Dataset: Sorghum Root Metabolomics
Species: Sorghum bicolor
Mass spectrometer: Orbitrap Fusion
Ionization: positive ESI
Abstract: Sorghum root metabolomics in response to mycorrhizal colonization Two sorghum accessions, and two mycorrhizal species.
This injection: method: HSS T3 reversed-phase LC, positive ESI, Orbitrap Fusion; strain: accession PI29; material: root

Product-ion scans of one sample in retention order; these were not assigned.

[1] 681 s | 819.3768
{"ions": [[203.0524, 100], [421.1847, 51], [377.1942, 22], [175.1481, 12]]}

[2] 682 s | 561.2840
{"ions": [[544.3085, 100], [526.2974, 47], [500.3183, 20], [498.3044, 7], [237.0808, 7], [130.0493, 7], [482.3007, 6], [236.0734, 5], [288.1050, 5], [432.2183, 4], [508.2907, 4], [480.2983, 4]]}

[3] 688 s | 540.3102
{"ions": [[496.3202, 100], [478.3095, 85], [143.0272, 48], [201.0930, 32], [463.2864, 25], [168.0589, 23], [118.0861, 18], [277.2162, 13], [202.1007, 12], [249.2216, 5], [295.2271, 5], [169.0665, 4], [437.2478, 4]]}

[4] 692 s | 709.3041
{"ions": [[665.3140, 100], [623.3025, 31], [709.3040, 11], [503.2635, 9], [389.1068, 8], [605.2986, 4], [547.2460, 4], [433.0950, 4], [235.9384, 4]]}

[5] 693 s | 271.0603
{"ions": [[271.0599, 100], [173.5116, 19], [213.1270, 16], [269.3026, 3], [92.4281, 3]]}

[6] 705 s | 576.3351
{"ions": [[576.3349, 100], [540.3128, 19], [558.3236, 12], [514.3364, 4], [89.9747, 3]]}

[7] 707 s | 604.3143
{"ions": [[357.2035, 100], [458.2597, 24], [271.0422, 21], [346.1387, 16], [347.1412, 12], [575.2472, 11], [244.1155, 10], [457.2579, 9], [345.1440, 8], [355.2314, 8], [245.1204, 7], [561.2656, 7], [327.1923, 7], [289.0539, 7]]}

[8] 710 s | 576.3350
{"ions": [[576.3348, 100], [558.3259, 15], [540.3077, 12], [91.9892, 5], [134.0434, 5], [110.9926, 5]]}

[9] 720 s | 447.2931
{"ions": [[447.2923, 100], [285.1113, 11], [285.0745, 5], [337.9924, 1]]}

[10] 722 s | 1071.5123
{"ions": [[503.2605, 100], [547.2504, 70], [461.2495, 17], [299.1980, 10], [443.2372, 7]]}

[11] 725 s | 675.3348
{"ions": [[675.3353, 100], [173.5162, 12], [148.5123, 10], [148.5230, 7], [296.7063, 6], [485.6029, 5]]}

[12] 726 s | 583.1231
{"ions": [[151.0384, 100], [537.1176, 33], [299.2362, 12], [493.1298, 11], [509.1217, 11], [433.0907, 10], [405.0975, 9], [565.1099, 8], [549.0808, 7], [317.2504, 6], [467.1143, 5], [495.1023, 4], [227.1814, 4], [539.1289, 4]]}

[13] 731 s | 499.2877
{"ions": [[499.2884, 100], [337.2350, 8], [233.9828, 6], [369.2532, 6], [181.0269, 6], [274.8230, 5]]}

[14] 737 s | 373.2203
{"ions": [[373.2197, 100], [173.5160, 13], [148.5203, 11], [148.5095, 8], [83.5385, 6], [115.3246, 6], [90.5607, 5]]}

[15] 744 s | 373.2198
{"ions": [[373.2196, 100], [313.1991, 11], [305.2076, 4], [254.0016, 3]]}

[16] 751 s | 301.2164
{"ions": [[204.1746, 100], [232.2054, 12], [230.1907, 5]]}

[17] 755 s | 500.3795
{"ions": [[195.0026, 100], [117.0903, 14], [306.2776, 10], [315.2787, 6], [257.2259, 6], [343.3147, 6], [176.9923, 6], [130.8814, 6], [435.8211, 5], [91.9558, 4]]}

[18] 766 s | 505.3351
{"ions": [[505.3352, 100], [265.3233, 4], [284.9378, 4], [236.8940, 4]]}

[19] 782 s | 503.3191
{"ions": [[503.3188, 100], [203.8458, 4], [187.9147, 3], [226.2727, 3]]}

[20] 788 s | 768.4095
{"ions": [[585.3356, 100], [603.3459, 57], [500.3202, 32], [567.3251, 31], [482.3098, 30], [466.3146, 16], [397.3105, 14], [657.3534, 12], [484.3242, 11], [464.2945, 8], [231.0427, 8], [177.0329, 7], [425.3058, 7], [701.5485, 6]]}

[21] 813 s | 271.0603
{"ions": [[271.0600, 100], [223.8882, 6], [259.8011, 6], [265.9920, 6]]}

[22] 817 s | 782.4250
{"ions": [[599.3516, 100], [617.3625, 50], [496.3244, 44], [581.3415, 37], [514.3355, 26], [498.3400, 16], [671.3715, 14], [480.3316, 10], [439.3226, 8], [231.0424, 8], [411.3266, 8], [653.3611, 7], [177.0320, 7], [689.3949, 7]]}

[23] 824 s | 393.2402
{"ions": [[155.0107, 100], [98.9842, 37], [95.0857, 16], [320.2586, 10], [324.9981, 7], [85.1011, 7], [123.1174, 7], [387.8490, 6], [204.7629, 6]]}

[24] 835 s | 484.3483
{"ions": [[101.0592, 100], [173.5173, 18], [173.4986, 14], [360.7115, 5], [184.2528, 5], [123.5393, 5], [83.8659, 5], [304.4089, 5], [96.6697, 4]]}

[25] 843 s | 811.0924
{"ions": [[397.0624, 100], [441.0525, 28], [340.0047, 9], [99.0916, 4]]}

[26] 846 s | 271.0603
{"ions": [[271.0600, 100], [173.5173, 26], [173.4980, 19], [133.8427, 4], [110.3613, 4], [159.7104, 4]]}

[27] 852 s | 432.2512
{"ions": [[331.1304, 100], [175.0149, 27], [275.0676, 17], [231.0777, 13], [387.1932, 5]]}

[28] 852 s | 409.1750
{"ions": [[409.1749, 100], [173.5060, 12], [148.5202, 11], [234.2110, 6], [190.3801, 6], [302.3801, 6], [102.6388, 6], [86.3642, 5]]}

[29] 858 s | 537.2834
{"ions": [[282.2789, 100], [313.2741, 21], [281.2944, 18], [155.0107, 12], [154.1208, 7], [364.3063, 5], [323.1832, 5]]}

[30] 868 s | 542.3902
{"ions": [[101.0592, 100], [184.0727, 10], [352.1758, 6], [101.1246, 5]]}

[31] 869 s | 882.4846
{"ions": [[437.3412, 100], [255.2098, 15], [353.2468, 13], [296.2504, 13], [341.2480, 8], [229.1933, 6], [227.1795, 6], [297.2595, 6], [213.1634, 5], [715.1689, 4], [85.0278, 4]]}

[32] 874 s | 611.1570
{"ions": [[423.0005, 100], [555.0956, 33], [392.9902, 21], [147.1168, 13], [239.0465, 12], [83.0484, 12], [499.0337, 8], [163.0149, 7], [260.9919, 7], [611.1534, 6], [401.3009, 6], [463.9862, 6], [124.0816, 5], [198.0918, 5]]}

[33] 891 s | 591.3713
{"ions": [[591.3709, 100], [173.5143, 41], [545.3681, 22], [173.4961, 8], [473.6515, 5], [125.7646, 5], [87.8402, 5], [137.3996, 4]]}

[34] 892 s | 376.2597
{"ions": [[376.2612, 100], [302.1879, 42], [293.1875, 20], [292.2040, 18], [209.1279, 10], [303.1714, 5], [371.7852, 5], [225.1876, 4]]}

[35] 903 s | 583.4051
{"ions": [[101.0592, 100], [283.2825, 14], [282.2780, 10], [281.2964, 8], [299.3048, 6], [158.1561, 5], [335.8385, 5]]}

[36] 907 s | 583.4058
{"ions": [[101.0592, 100], [283.2828, 7], [282.2784, 4]]}

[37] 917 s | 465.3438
{"ions": [[325.2732, 100], [375.2488, 31], [308.1935, 31], [309.1988, 27], [125.8502, 12], [223.1157, 12], [225.8677, 11]]}

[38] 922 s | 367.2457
{"ions": [[367.2451, 100], [192.2123, 3], [298.2060, 3], [237.8287, 2], [335.9970, 2], [197.1911, 2]]}

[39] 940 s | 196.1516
{"ions": [[91.0568, 100], [80.9997, 18], [81.0694, 17], [93.0361, 12], [95.0154, 11], [107.0518, 9], [96.9946, 8]]}

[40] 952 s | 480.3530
{"ions": [[339.2892, 100], [308.2946, 33], [176.0759, 6], [311.2931, 6], [364.2164, 5], [114.0620, 5], [150.9250, 5], [212.1100, 5], [171.9678, 5]]}

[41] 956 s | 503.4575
{"ions": [[430.3677, 100], [123.1162, 31], [364.3213, 22], [503.4595, 20], [388.4225, 5]]}

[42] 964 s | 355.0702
{"ions": [[285.0095, 100], [91.0568, 58], [268.9782, 26], [303.0199, 16], [266.9996, 8]]}

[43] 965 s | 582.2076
{"ions": [[282.2788, 100], [299.3052, 25], [355.0692, 22], [283.2820, 21], [281.2951, 19], [285.0107, 18], [223.0639, 17], [299.0618, 11], [478.6857, 9], [519.9677, 9], [377.8138, 8], [168.8246, 8], [225.0436, 7], [83.8855, 7]]}

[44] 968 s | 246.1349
{"ions": [[124.0871, 100], [148.0876, 12], [110.0715, 7], [136.0878, 6]]}

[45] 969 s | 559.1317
{"ions": [[559.1306, 100], [486.4296, 49], [123.1160, 11], [420.3832, 10], [217.2778, 4], [97.0997, 3], [246.1747, 3], [88.9100, 3], [360.0592, 3]]}

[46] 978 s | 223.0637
{"ions": [[173.5014, 100], [173.5199, 42], [209.0110, 30], [104.0481, 16]]}

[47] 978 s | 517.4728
{"ions": [[444.3836, 100], [123.1163, 49], [517.4728, 35], [378.3363, 22], [151.1480, 4], [91.8596, 4], [461.1947, 4], [344.9152, 4]]}

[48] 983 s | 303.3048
{"ions": [[173.5107, 100], [199.7627, 9]]}

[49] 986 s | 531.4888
{"ions": [[458.3991, 100], [123.1160, 33], [392.3523, 32], [531.4879, 31]]}

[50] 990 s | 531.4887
{"ions": [[458.3993, 100], [531.4890, 32], [392.3526, 29], [123.1162, 26], [430.4019, 4]]}

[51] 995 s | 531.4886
{"ions": [[458.3995, 100], [392.3520, 32], [123.1162, 31], [531.4872, 29], [458.3228, 5]]}

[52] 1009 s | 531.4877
{"ions": [[458.3994, 100], [531.4885, 39], [123.1161, 35], [392.3521, 31]]}

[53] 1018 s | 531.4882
{"ions": [[458.3992, 100], [531.4872, 50], [123.1161, 30], [392.3531, 21], [119.9340, 6], [143.0555, 5], [217.8656, 5]]}

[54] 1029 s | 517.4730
{"ions": [[444.3839, 100], [123.1164, 21], [517.4738, 19], [271.1697, 7], [244.2789, 6], [171.0804, 6]]}

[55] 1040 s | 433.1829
{"ions": [[387.1516, 100], [405.1620, 61], [369.1432, 12], [427.3341, 6], [331.8153, 6], [102.8481, 6], [251.7960, 6], [98.9119, 5]]}
